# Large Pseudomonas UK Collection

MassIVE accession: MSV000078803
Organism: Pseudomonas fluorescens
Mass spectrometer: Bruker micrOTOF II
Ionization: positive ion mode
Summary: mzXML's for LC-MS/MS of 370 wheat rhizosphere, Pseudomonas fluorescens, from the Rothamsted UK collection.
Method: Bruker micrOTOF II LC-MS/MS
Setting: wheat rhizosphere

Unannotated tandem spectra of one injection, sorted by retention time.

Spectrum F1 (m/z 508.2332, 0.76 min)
209.088 | 414; 227.100 | 3130; 228.100 | 443; 391.196 | 5444; 392.200 | 1506; 401.189 | 363;
419.193 | 3169; 420.197 | 1156; 437.204 | 1190; 490.234 | 810; 508.241 | 10000

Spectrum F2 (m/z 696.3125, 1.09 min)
312.174 | 2168; 425.209 | 3464; 426.205 | 1445; 471.212 | 2153; 528.294 | 1551; 568.264 | 10000;
569.269 | 2876; 651.304 | 5888; 652.313 | 2318

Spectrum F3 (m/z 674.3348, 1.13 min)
227.090 | 472; 233.115 | 1241; 244.116 | 10000; 245.118 | 925; 261.111 | 1133; 268.154 | 554;
407.181 | 615; 504.234 | 3582; 505.237 | 1099

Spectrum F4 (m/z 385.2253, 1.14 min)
155.065 | 1890; 215.125 | 10000; 216.129 | 1085; 255.121 | 603; 259.124 | 745; 266.113 | 693;
272.148 | 5225; 273.152 | 822

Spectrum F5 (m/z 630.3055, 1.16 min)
147.057 | 1171; 215.126 | 1416; 227.088 | 914; 240.115 | 623; 244.116 | 10000; 245.118 | 1342;
256.114 | 777; 272.144 | 714; 284.115 | 914; 304.146 | 845; 314.163 | 605; 337.175 | 1051;
369.180 | 2170; 383.217 | 902; 385.233 | 1554; 386.238 | 908; 387.190 | 1622; 388.195 | 634;
391.182 | 2158; 392.190 | 679; 415.206 | 1891; 484.245 | 1685; 485.248 | 537

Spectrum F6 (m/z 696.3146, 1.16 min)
183.134 | 1649; 211.130 | 1222; 215.124 | 1008; 217.105 | 4094; 244.118 | 729; 268.153 | 1709;
294.169 | 1759; 300.140 | 553; 312.181 | 10000; 313.188 | 1019; 314.163 | 477; 318.151 | 5024;
319.156 | 504; 383.217 | 2241; 464.279 | 707; 482.289 | 3342; 483.289 | 499; 510.286 | 1047;
528.293 | 8242; 529.296 | 1271; 568.258 | 614

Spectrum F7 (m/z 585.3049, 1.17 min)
199.092 | 1137; 226.105 | 594; 227.087 | 1744; 229.105 | 704; 242.136 | 801; 247.113 | 612;
339.190 | 525; 344.169 | 10000; 345.176 | 959; 357.201 | 566; 454.218 | 410; 486.250 | 1109

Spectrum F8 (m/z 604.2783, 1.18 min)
136.061 | 493; 169.118 | 1328; 197.114 | 1769; 227.088 | 3804; 229.105 | 604; 233.114 | 3049;
245.102 | 589; 261.112 | 5674; 262.114 | 740; 293.105 | 429; 326.159 | 5767; 327.158 | 875;
342.169 | 1095; 360.180 | 3816; 361.183 | 881; 441.223 | 2766; 442.224 | 1006; 461.226 | 2131;
489.223 | 10000; 490.226 | 2505; 491.224 | 414; 507.239 | 459

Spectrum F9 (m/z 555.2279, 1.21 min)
212.090 | 484; 229.140 | 2144; 230.111 | 450; 244.118 | 1674; 245.101 | 10000; 246.105 | 1122;
283.133 | 1808; 309.137 | 613; 325.176 | 758; 326.186 | 1066; 343.184 | 434; 440.241 | 685;
553.326 | 635

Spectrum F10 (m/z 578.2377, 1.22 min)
178.119 | 1548; 183.134 | 2091; 211.130 | 3904; 212.133 | 569; 223.141 | 6401; 224.145 | 743;
229.140 | 652; 251.138 | 10000; 252.140 | 1858; 324.216 | 912; 326.197 | 8311; 327.201 | 1791;
330.183 | 480; 433.281 | 906; 439.280 | 875; 461.277 | 2749; 462.276 | 997; 575.298 | 456;
576.340 | 2732

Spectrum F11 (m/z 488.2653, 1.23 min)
136.058 | 668; 183.133 | 2242; 211.130 | 4163; 229.139 | 3459; 233.114 | 4724; 261.111 | 6987;
262.112 | 1418; 263.126 | 3599; 279.122 | 10000; 280.127 | 649; 374.198 | 2815; 375.202 | 790;
376.175 | 4419; 377.178 | 736; 392.203 | 533

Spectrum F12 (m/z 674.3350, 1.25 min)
183.132 | 941; 203.087 | 925; 211.129 | 887; 217.120 | 2612; 226.105 | 2561; 229.138 | 1364;
244.114 | 1223; 245.113 | 2629; 251.139 | 1202; 268.149 | 775; 313.142 | 1041; 315.152 | 1103;
323.161 | 999; 326.196 | 1870; 340.139 | 775; 385.231 | 837; 410.188 | 987; 411.180 | 1650;
412.207 | 821; 430.219 | 6035; 431.221 | 1650; 470.229 | 2201; 474.235 | 684; 527.275 | 10000;
528.278 | 4163; 529.276 | 1165; 557.266 | 1248; 576.344 | 1049

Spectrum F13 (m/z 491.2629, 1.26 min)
136.059 | 453; 229.142 | 10000; 230.144 | 1365; 235.131 | 1862; 263.128 | 1364

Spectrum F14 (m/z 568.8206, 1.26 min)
186.110 | 1305; 197.123 | 586; 198.110 | 788; 213.072 | 1197; 215.126 | 1251; 217.112 | 645;
226.105 | 4065; 227.103 | 842; 230.101 | 10000; 231.102 | 926; 243.126 | 660; 266.134 | 640;
284.114 | 3137; 311.191 | 813; 312.146 | 823; 339.192 | 5459; 340.190 | 1241; 353.169 | 626;
369.203 | 1508; 390.210 | 793; 397.197 | 2522; 398.202 | 621; 422.233 | 601; 440.243 | 882;
468.233 | 6777; 469.236 | 1616; 553.324 | 813; 567.315 | 768

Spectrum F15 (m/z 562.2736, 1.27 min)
175.091 | 649; 183.133 | 723; 185.076 | 1234; 187.091 | 1177; 203.084 | 545; 217.124 | 710;
227.096 | 541; 229.141 | 10000; 230.148 | 684; 245.115 | 770; 263.126 | 1268; 264.134 | 706;
279.115 | 606; 307.138 | 472; 316.132 | 1160; 334.166 | 714; 342.175 | 584; 344.167 | 515;
360.183 | 2432; 361.184 | 1891; 362.185 | 450

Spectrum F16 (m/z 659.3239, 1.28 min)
169.080 | 689; 183.132 | 504; 199.094 | 602; 217.120 | 1791; 227.092 | 1744; 229.112 | 741;
244.117 | 563; 245.104 | 7534; 246.105 | 947; 268.152 | 822; 298.143 | 755; 316.156 | 1234;
328.213 | 685; 344.171 | 10000; 345.175 | 2448; 357.201 | 1115; 358.193 | 577; 387.228 | 787;
392.173 | 626; 461.231 | 895; 489.227 | 1881; 490.228 | 1241; 491.241 | 2052; 492.240 | 637;
542.256 | 566; 560.263 | 692; 657.357 | 1696; 659.333 | 3735

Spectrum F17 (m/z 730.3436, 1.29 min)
183.131 | 870; 199.098 | 401; 217.119 | 2666; 218.125 | 589; 226.139 | 976; 229.141 | 907;
243.071 | 672; 244.152 | 10000; 245.151 | 2067; 257.082 | 525; 312.132 | 543; 313.145 | 410;
337.216 | 410; 340.122 | 2839; 341.144 | 539; 344.174 | 515; 391.222 | 865; 392.215 | 419;
455.261 | 447; 459.197 | 580; 484.273 | 493; 488.280 | 3260; 489.277 | 640; 511.228 | 447;
527.277 | 442; 588.290 | 423; 728.402 | 1422

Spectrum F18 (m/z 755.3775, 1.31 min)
199.094 | 749; 217.120 | 1166; 227.090 | 1796; 229.110 | 611; 245.115 | 909; 247.117 | 402;
261.113 | 430; 263.127 | 854; 268.154 | 640; 326.159 | 873; 344.172 | 10000; 345.175 | 822;
387.227 | 577; 415.221 | 690; 471.214 | 456; 489.225 | 1241; 490.227 | 1071; 491.240 | 1058;
588.298 | 6855; 589.298 | 1115; 659.337 | 467; 751.363 | 450; 752.367 | 1014

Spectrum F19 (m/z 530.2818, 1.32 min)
155.066 | 943; 229.142 | 10000; 230.145 | 1326; 274.143 | 647; 284.127 | 1312; 302.139 | 923;
376.212 | 717; 399.193 | 410

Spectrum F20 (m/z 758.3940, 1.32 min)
199.093 | 773; 217.119 | 1023; 227.089 | 1742; 229.112 | 528; 245.115 | 988; 247.116 | 442;
268.152 | 853; 344.171 | 10000; 345.174 | 1646; 387.227 | 646; 415.222 | 662; 471.214 | 459;
491.240 | 607; 588.296 | 6045; 589.299 | 1902; 590.301 | 400; 659.334 | 446; 758.405 | 652

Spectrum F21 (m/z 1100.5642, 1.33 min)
217.121 | 562; 230.100 | 1658; 245.114 | 784; 252.122 | 883; 263.127 | 886; 337.212 | 6142;
338.214 | 1139; 360.179 | 766; 365.206 | 6669; 366.209 | 1303; 399.190 | 645; 440.240 | 720;
462.261 | 456; 577.294 | 736; 581.336 | 700; 594.318 | 10000; 595.320 | 2286; 596.323 | 662;
609.334 | 1216; 610.334 | 540; 741.393 | 419; 838.445 | 2331; 839.450 | 1206; 871.471 | 1193;
872.474 | 540

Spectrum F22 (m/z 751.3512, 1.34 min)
169.118 | 619; 181.082 | 681; 197.116 | 623; 209.076 | 762; 229.135 | 652; 233.115 | 1667;
244.150 | 1057; 245.112 | 615; 261.111 | 3074; 262.112 | 652; 263.125 | 5000; 264.130 | 775;
326.160 | 3406; 342.172 | 1426; 360.180 | 3069; 374.162 | 672; 392.172 | 1492; 461.230 | 1639;
462.235 | 676; 489.224 | 10000; 490.226 | 2778; 491.227 | 640; 583.315 | 770; 588.298 | 1049;
747.331 | 1180; 748.342 | 2098; 749.338 | 971; 751.361 | 5972

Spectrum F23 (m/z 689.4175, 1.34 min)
183.131 | 602; 211.129 | 881; 223.142 | 2455; 224.144 | 1091; 227.096 | 585; 229.140 | 10000;
230.135 | 551; 245.116 | 562; 251.138 | 3391; 252.134 | 654; 324.221 | 568; 326.176 | 648;
342.207 | 511; 360.177 | 1142; 383.217 | 574; 384.222 | 574; 412.269 | 704; 433.278 | 591;
439.282 | 4199; 440.262 | 920; 461.276 | 2352; 462.269 | 1108; 488.289 | 1779; 489.290 | 898;
491.225 | 1028; 552.362 | 728; 583.304 | 676; 588.306 | 517

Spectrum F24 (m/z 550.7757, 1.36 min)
183.135 | 1466; 211.130 | 2981; 212.132 | 413; 229.141 | 10000; 306.208 | 467; 324.215 | 2213;
337.214 | 549; 342.226 | 1004; 421.269 | 662; 439.281 | 1254

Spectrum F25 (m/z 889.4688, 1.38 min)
217.119 | 613; 229.141 | 2700; 235.131 | 410; 245.115 | 746; 263.126 | 815; 286.164 | 1887;
360.181 | 693; 383.218 | 10000; 384.220 | 1920; 399.189 | 479; 530.286 | 565; 627.344 | 4209;
628.346 | 1879

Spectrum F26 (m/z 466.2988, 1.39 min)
199.132 | 696; 209.117 | 740; 211.134 | 544; 213.148 | 770; 225.149 | 488; 227.135 | 1077;
293.212 | 636; 295.220 | 787; 319.229 | 3252; 320.232 | 869; 337.241 | 7402; 338.243 | 2137;
412.273 | 10000; 413.275 | 2966; 430.285 | 560

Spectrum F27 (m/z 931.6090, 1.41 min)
319.230 | 650; 337.241 | 2186; 338.243 | 548; 412.274 | 10000; 413.275 | 2695; 430.285 | 4722;
431.286 | 1750; 448.294 | 2271; 449.297 | 642; 466.305 | 2357; 467.310 | 735

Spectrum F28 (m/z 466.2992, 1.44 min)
199.134 | 531; 209.118 | 719; 211.133 | 409; 213.148 | 745; 227.136 | 664; 293.215 | 516;
295.218 | 580; 319.231 | 3704; 320.233 | 681; 337.242 | 5815; 338.245 | 1770; 412.275 | 10000;
413.277 | 2866; 430.285 | 441

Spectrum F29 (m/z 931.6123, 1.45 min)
319.230 | 651; 337.242 | 2285; 338.245 | 617; 412.275 | 10000; 413.277 | 2671; 430.286 | 4841;
431.287 | 1691; 448.296 | 2356; 449.299 | 741; 466.308 | 2502; 467.310 | 664

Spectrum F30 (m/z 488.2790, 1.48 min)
319.229 | 1593; 320.232 | 989; 337.241 | 3571; 395.248 | 906; 412.274 | 6112; 413.257 | 10000;
414.259 | 3114; 424.238 | 1177; 431.267 | 1708; 442.255 | 1583; 450.223 | 1010; 452.277 | 1625;
468.227 | 1301; 469.232 | 937; 470.278 | 9827; 471.282 | 3219; 486.244 | 5655

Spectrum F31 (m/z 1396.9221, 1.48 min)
337.241 | 879; 412.275 | 7778; 413.275 | 1936; 430.286 | 5190; 431.288 | 1743; 448.295 | 2783;
449.298 | 852; 466.307 | 10000; 467.310 | 2477; 931.628 | 2356; 932.633 | 1460; 933.632 | 479

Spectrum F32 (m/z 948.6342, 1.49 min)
337.240 | 1076; 412.274 | 5430; 413.274 | 1570; 430.285 | 2883; 431.288 | 952; 448.294 | 1721;
449.300 | 419; 466.306 | 4885; 467.309 | 1014; 488.288 | 10000; 489.292 | 1109; 504.252 | 1256

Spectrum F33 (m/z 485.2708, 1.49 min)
209.119 | 597; 213.148 | 639; 227.136 | 765; 241.174 | 450; 293.214 | 581; 295.222 | 445;
319.230 | 2048; 320.231 | 555; 337.241 | 4395; 338.239 | 980; 406.221 | 655; 412.272 | 10000;
413.263 | 3860; 414.265 | 540; 424.238 | 602; 430.279 | 1744; 431.281 | 540; 468.235 | 959;
470.279 | 2483; 471.277 | 634

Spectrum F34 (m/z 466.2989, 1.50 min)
199.133 | 452; 209.118 | 844; 213.149 | 703; 227.135 | 892; 293.213 | 420; 295.220 | 550;
319.230 | 3191; 320.233 | 801; 337.242 | 5654; 338.245 | 1807; 412.275 | 10000; 413.276 | 3044;
430.285 | 441

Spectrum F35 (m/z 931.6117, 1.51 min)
319.230 | 636; 337.242 | 1833; 338.245 | 524; 412.276 | 10000; 413.276 | 2700; 430.287 | 4641;
431.287 | 1567; 448.297 | 2323; 449.299 | 699; 466.308 | 2427; 467.310 | 671

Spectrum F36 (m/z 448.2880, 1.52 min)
158.068 | 557; 185.121 | 661; 199.132 | 1241; 209.116 | 1682; 210.116 | 615; 211.133 | 1340;
213.147 | 1131; 215.159 | 592; 223.139 | 719; 225.145 | 574; 227.148 | 679; 229.150 | 690;
237.153 | 534; 239.164 | 690; 241.173 | 800; 243.160 | 899; 255.162 | 487; 263.166 | 714;
293.211 | 1288; 295.213 | 540; 318.194 | 656; 319.231 | 4426; 320.237 | 1589; 337.241 | 10000;
338.244 | 3457; 339.240 | 737; 412.273 | 8828; 413.278 | 3220

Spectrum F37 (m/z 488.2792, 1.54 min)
227.133 | 801; 319.228 | 2458; 320.235 | 949; 337.239 | 4161; 338.243 | 1405; 339.245 | 1024;
412.274 | 5679; 413.260 | 10000; 414.262 | 3109; 422.220 | 1108; 424.244 | 810; 430.282 | 829;
431.274 | 1229; 432.279 | 987; 450.223 | 1080; 452.263 | 1285; 468.231 | 1629; 469.241 | 866;
470.278 | 9074; 471.278 | 3147; 486.244 | 3892

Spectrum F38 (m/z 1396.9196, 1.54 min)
337.241 | 937; 412.274 | 8730; 413.276 | 2157; 430.285 | 5986; 431.288 | 1761; 448.295 | 2935;
449.297 | 774; 466.307 | 10000; 467.310 | 2886; 468.312 | 406; 931.628 | 2690; 932.630 | 1499;
933.632 | 410

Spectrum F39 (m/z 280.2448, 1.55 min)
262.241 | 10000; 263.244 | 1920; 278.234 | 2815

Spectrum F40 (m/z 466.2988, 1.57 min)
199.133 | 560; 209.117 | 944; 213.148 | 895; 225.148 | 448; 227.134 | 982; 241.173 | 436;
293.213 | 408; 295.219 | 663; 319.230 | 3616; 320.233 | 908; 337.241 | 6372; 338.244 | 1567;
412.274 | 10000; 413.276 | 2761; 414.279 | 425; 430.283 | 530

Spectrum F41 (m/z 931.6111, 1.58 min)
319.229 | 797; 337.239 | 2417; 338.243 | 525; 412.272 | 10000; 413.277 | 2385; 430.283 | 6406;
431.285 | 2003; 448.294 | 2445; 449.296 | 804; 466.303 | 2654; 467.310 | 766

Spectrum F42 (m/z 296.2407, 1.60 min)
194.139 | 10000; 195.141 | 2135; 262.239 | 1232; 278.231 | 1776; 279.235 | 461

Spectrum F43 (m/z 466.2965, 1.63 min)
158.062 | 434; 183.100 | 408; 199.131 | 771; 209.120 | 570; 211.135 | 457; 213.151 | 1047;
225.151 | 454; 227.141 | 444; 293.217 | 509; 295.205 | 499; 309.242 | 583; 318.190 | 535;
319.230 | 3340; 320.233 | 849; 337.242 | 6138; 338.245 | 2019; 412.273 | 10000; 413.276 | 3127;
414.277 | 447; 430.284 | 833

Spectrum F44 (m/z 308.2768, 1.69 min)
290.272 | 10000; 291.275 | 2162; 306.269 | 1135

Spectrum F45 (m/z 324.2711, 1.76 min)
222.171 | 10000; 223.175 | 1597; 290.269 | 3137; 291.273 | 595; 306.268 | 6694; 307.271 | 1517

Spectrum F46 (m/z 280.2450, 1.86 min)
262.240 | 10000; 263.250 | 1166; 264.251 | 669

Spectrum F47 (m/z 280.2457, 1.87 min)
262.241 | 10000; 263.242 | 2396

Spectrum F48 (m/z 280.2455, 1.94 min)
262.240 | 10000; 263.241 | 3264

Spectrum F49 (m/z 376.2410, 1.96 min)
209.115 | 3534; 218.118 | 3667; 275.162 | 5179; 292.189 | 8352; 293.178 | 5401; 302.174 | 10000;
303.178 | 2511; 358.232 | 3399

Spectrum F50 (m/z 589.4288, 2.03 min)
326.177 | 10000; 327.182 | 2067; 328.175 | 3606

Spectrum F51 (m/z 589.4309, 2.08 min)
264.254 | 909; 326.178 | 10000; 327.180 | 2251; 328.177 | 4368; 329.178 | 628
